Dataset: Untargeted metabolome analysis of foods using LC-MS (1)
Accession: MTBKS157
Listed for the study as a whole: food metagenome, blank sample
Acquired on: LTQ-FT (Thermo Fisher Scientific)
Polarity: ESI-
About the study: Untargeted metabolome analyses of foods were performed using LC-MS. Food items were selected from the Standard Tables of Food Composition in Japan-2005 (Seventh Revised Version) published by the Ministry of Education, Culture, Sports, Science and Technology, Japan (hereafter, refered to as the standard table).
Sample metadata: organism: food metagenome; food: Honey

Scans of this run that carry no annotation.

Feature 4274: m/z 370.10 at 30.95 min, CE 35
324.10	100
323.10	61

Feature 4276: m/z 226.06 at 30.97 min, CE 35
179.96	100
178.82	27
182.09	13
125.91	7
198.21	5

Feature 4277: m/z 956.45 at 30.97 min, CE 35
794.50	100
866.41	69
632.39	30
704.42	28
776.42	14
938.49	11
588.41	10
836.42	7
674.38	7
750.40	6
912.52	6
822.45	5
896.51	5
660.50	5
746.54	4

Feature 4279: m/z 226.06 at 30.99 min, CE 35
180.05	100
178.79	13
182.09	9
208.02	5
198.05	4
167.21	4

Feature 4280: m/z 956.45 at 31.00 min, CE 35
794.43	100
866.40	63
632.34	32
704.41	25
776.43	15
938.40	12
836.35	10
674.41	9
588.49	7
746.38	6
750.49	6
896.44	5

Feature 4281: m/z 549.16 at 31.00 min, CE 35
504.30	100
387.81	19
520.44	9
365.21	9
375.83	9
531.30	7
460.12	6
532.24	6
506.54	5
328.23	4

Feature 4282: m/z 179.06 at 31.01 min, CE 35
136.07	100
162.18	63
119.97	58
144.04	44
126.04	30
115.79	30
108.10	22
131.97	18
151.99	16
101.83	14
165.06	12
118.75	12
124.09	12
90.15	11
149.68	9
108.86	7
151.00	6
70.88	5
88.09	4
101.04	4

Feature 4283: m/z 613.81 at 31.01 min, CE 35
452.35	100
523.11	71
451.22	54
595.09	49
524.20	48
604.48	32
596.40	26
433.28	26
570.38	21
541.21	19
569.35	19
357.23	18
511.30	18
480.51	18
477.07	16
494.59	16
459.48	15
592.75	15
488.21	14
432.20	14
434.40	14
410.08	12

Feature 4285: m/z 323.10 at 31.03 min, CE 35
161.02	100
233.00	86
305.02	40
142.98	35
100.97	31
112.92	31
277.16	30
179.02	25
220.99	18
203.06	13
235.08	10
124.94	8
293.11	8
119.00	7
263.06	5
130.92	5
275.12	5
279.15	4

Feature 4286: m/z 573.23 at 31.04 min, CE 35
527.34	100

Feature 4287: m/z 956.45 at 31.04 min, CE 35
794.45	100
866.43	61
704.40	29
632.39	24
836.51	12
776.50	11
938.52	7
750.34	7
674.45	6
746.38	5

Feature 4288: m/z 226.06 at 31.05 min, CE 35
179.97	100
179.06	42
182.04	20
208.17	8

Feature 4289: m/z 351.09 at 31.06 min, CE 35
305.15	100
323.20	5

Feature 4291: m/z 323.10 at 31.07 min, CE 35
160.92	100
233.02	94
305.20	36
112.88	35
100.90	31
277.17	29
142.93	29
221.14	18
178.92	16
203.10	14
125.08	10
118.96	9
235.05	7
275.16	7
293.08	5
130.91	5
167.07	4

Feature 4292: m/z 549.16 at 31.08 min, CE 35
503.26	100

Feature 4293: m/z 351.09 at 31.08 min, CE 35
305.10	100
323.10	6

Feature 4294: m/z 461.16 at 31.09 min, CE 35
220.96	100
179.05	79
299.07	56
371.11	35
415.16	28
142.96	23
443.18	21
401.31	20
161.03	14
365.09	13
442.17	13
400.66	12
323.25	11
417.19	10
370.24	8
398.49	8
416.17	7
341.04	7
136.97	7
431.23	6
278.95	5
440.09	5

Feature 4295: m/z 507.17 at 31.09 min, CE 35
461.27	100
489.13	48
416.47	24
345.28	12
417.29	8
462.80	7
344.04	7
446.62	6
327.12	6
403.13	5
392.63	5
463.44	5
375.29	4

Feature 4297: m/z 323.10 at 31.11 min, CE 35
160.92	100
233.03	81
305.17	37
113.02	34
277.06	30
143.03	27
100.97	26
179.01	15
221.02	13
202.99	9
118.98	8
235.17	8
263.10	6
245.04	5
214.99	5
131.05	5
125.07	5
293.16	4
167.06	4
275.15	4

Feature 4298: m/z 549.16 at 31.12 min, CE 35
503.35	100
502.73	13
459.25	4

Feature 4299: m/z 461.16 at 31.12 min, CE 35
221.09	100
178.97	78
299.12	62
371.20	42
341.11	27
443.21	24
415.10	21
160.98	18
365.13	15
400.75	12
370.51	11
143.02	11
323.19	9
340.38	9
401.38	8
441.56	8
398.22	7
280.97	7
416.44	7
337.94	7
417.35	6

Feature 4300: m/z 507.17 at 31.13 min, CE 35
461.21	100
417.20	31
489.35	27
416.22	25
386.11	19
484.80	15
387.16	12
345.26	11
488.57	9
476.39	8
447.06	8
327.14	8
398.21	7
463.41	7
411.20	6
356.35	5
365.20	4
291.03	4
453.14	4

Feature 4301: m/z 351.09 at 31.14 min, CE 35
305.12	100
323.25	5

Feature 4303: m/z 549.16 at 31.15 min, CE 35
503.20	100
459.22	5

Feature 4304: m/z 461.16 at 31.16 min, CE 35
221.02	100
178.94	65
299.18	56
371.14	40
401.13	34
341.21	18
415.06	13
443.04	12
370.39	12
142.85	11
160.76	10
430.96	7
365.20	6
393.22	5
416.66	5
430.29	4
281.08	4
387.04	4

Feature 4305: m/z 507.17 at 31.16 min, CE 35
461.30	100
489.20	37
416.24	16
446.45	16
417.31	15
447.25	10
386.60	9
497.73	8
490.03	8
463.31	8
372.97	7
313.36	6
441.62	6
250.82	6
488.40	6
445.34	6
225.06	6
462.63	6
442.39	5
183.01	5
357.31	4

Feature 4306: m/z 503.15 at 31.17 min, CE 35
341.12	100
323.21	91
484.87	44
220.96	39
161.02	38
443.26	28
179.09	25
262.92	20
412.35	16
457.06	13
467.12	9
413.29	9
423.43	9
421.65	8
231.07	7
465.23	7
280.69	6
205.98	6
460.13	6
363.17	6
393.25	5
324.31	5

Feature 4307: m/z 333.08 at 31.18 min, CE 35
287.11	100
171.08	7
160.96	5
208.95	4

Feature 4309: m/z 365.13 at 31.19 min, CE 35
203.05	100
275.03	10
245.16	9
347.10	6
159.12	5
305.24	5
317.06	5

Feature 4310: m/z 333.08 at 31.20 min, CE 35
287.03	100

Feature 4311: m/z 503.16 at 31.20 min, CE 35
323.15	100
341.16	87
179.01	53
161.07	33
412.33	22
221.12	21
322.52	17
457.19	15
443.14	13
485.34	8
262.92	7
365.21	7
424.59	7
458.31	7
280.80	6
484.31	6
473.40	6
475.34	6
416.72	6
241.46	5
451.37	5
407.07	5

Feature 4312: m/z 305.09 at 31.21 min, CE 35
287.18	100
203.09	86
142.96	75
161.01	64
275.20	44
179.04	40
125.03	38
113.02	37
259.06	33
215.08	32
127.03	28
245.16	21
155.07	17
100.95	17
263.03	15
197.09	15
261.20	13
230.98	13
122.98	12
217.08	12
260.59	12
96.97	11

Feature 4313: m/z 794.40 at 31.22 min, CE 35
704.39	100
632.33	82
588.46	24
660.33	14
674.39	14
776.42	9
750.38	6
734.47	5

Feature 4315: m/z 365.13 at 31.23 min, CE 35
203.06	100
275.10	12
245.16	9
317.14	6
305.22	5
347.17	5

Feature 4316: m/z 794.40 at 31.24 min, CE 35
704.48	100
632.39	91
588.44	21
734.45	10
660.47	10
776.48	9
674.40	8
750.52	6

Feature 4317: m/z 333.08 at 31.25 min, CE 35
287.05	100
171.02	6

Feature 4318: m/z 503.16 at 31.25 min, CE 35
323.20	100
341.19	84
179.10	54
160.98	36
221.07	32
443.22	15
467.01	13
281.01	12
263.00	12
413.40	10
325.31	9
484.81	9
381.30	9
311.20	8
322.55	8
440.43	7
160.19	7
479.96	7
441.38	7
412.57	6
457.04	6
367.07	6

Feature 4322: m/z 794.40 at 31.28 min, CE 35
704.41	100
632.41	91
588.35	19
660.38	10
734.51	9
776.48	8
674.47	7
750.40	6

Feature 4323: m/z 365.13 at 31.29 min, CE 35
203.04	100
245.05	14
275.10	14
347.02	10
159.08	5
317.12	4
335.18	4

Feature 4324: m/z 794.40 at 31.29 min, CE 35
704.41	100
705.37	95
633.41	82
632.42	71
588.46	13
589.42	12
675.36	11
777.52	11
776.72	10
661.44	9
674.39	7
734.61	6
660.40	6
735.49	5
746.36	5
631.72	4
751.49	4

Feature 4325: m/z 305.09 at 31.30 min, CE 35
287.09	100
203.00	77
143.07	68
124.99	49
245.09	45
113.05	41
215.03	41
259.05	36
160.97	34
179.02	33
260.97	32
101.00	28
275.11	22
142.36	20
197.01	18
233.09	17
227.03	17
231.18	15
154.87	15
98.95	15
247.81	13
284.99	12

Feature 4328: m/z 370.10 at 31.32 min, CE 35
324.15	100
323.16	43

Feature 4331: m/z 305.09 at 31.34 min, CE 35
142.89	100
287.06	94
161.08	66
203.16	63
124.92	51
245.07	47
259.05	39
215.11	37
112.95	36
275.09	36
178.95	26
100.99	25
185.05	24
261.06	23
196.93	17
126.88	17
232.97	17
231.02	15
166.96	15
155.10	15
227.18	13
277.13	11

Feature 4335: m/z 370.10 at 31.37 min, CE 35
324.20	100
323.10	33

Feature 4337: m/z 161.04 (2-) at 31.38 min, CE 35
112.99	100
142.93	79
130.95	75
100.90	58
88.91	24
116.99	24
97.08	23
82.92	13
132.73	13
98.88	13
72.90	13
84.90	11
70.89	11
58.99	9
87.06	7
74.80	7
125.14	6

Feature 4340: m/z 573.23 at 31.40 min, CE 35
527.34	100

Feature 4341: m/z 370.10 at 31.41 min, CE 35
324.11	100
323.11	20

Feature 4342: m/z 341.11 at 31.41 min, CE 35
178.92	100
295.16	34
233.07	27
203.01	24
323.21	23
161.08	23
112.92	20
119.02	20
143.04	16
297.18	10
136.95	9
221.11	8
281.04	8
130.94	8
149.04	7
100.98	6
251.23	6
191.06	5
253.12	4

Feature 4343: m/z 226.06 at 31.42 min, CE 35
180.06	100
179.17	16
182.09	5

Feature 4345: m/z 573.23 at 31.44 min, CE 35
527.27	100

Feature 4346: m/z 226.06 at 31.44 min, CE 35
180.03	100
178.92	16
182.06	4

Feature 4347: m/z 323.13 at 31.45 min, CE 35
160.96	100
233.11	64
305.18	31
112.95	30
142.91	27
100.89	22
277.05	21
178.93	17
118.97	17
221.03	14
203.09	13
130.95	9
262.97	7
125.10	6
275.13	6
235.03	5
232.51	5
167.03	5

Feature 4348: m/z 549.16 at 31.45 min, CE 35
504.33	100
512.29	10
532.18	7
460.32	6
388.06	5
457.36	4

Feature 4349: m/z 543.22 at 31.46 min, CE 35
483.25	100
453.23	87
201.18	82
423.32	30
363.22	16
525.14	12
381.25	9
513.10	7
393.30	6
333.20	5

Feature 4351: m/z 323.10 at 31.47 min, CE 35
160.99	100
233.10	86
305.07	44
113.01	40
142.90	37
100.99	27
277.15	26
179.04	24
118.90	17
221.06	16
203.12	13
130.89	10
235.08	10
293.20	7
263.09	7
155.00	6
124.93	5
275.12	5
214.93	5
251.21	4
159.05	4

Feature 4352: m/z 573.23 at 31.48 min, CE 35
527.31	100
555.28	5
529.35	4

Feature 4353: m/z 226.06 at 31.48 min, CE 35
179.96	100
178.99	31
208.03	12
178.08	12
164.00	5

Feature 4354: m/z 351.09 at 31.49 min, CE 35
305.15	100
323.23	5

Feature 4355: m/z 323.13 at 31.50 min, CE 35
161.01	100
233.05	85
142.99	44
112.86	43
305.12	40
100.95	31
179.01	31
277.06	29
220.97	19
118.94	16
203.07	16
275.15	14
293.17	12
130.98	9
235.06	9
124.95	7
166.94	7
250.86	6
263.06	4

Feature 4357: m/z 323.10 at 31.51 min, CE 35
160.99	100
233.04	71
305.09	42
112.98	32
100.98	29
143.03	27
277.09	26
178.97	24
118.95	15
220.99	11
203.15	10
275.04	7
293.14	7
130.89	7
235.10	6
125.04	6
197.04	5
167.01	5
245.13	4

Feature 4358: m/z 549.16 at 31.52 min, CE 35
503.27	100

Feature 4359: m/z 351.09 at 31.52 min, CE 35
305.06	100
323.20	5
333.10	4

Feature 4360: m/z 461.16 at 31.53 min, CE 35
299.18	100
221.09	86
371.03	58
401.09	45
178.97	44
341.29	32
281.04	31
415.10	28
443.33	17
143.03	12
161.10	11
365.24	11
136.98	11
452.15	9
425.06	8
397.01	7
303.15	7
387.19	7
442.54	6
430.66	6
358.83	6
309.32	5
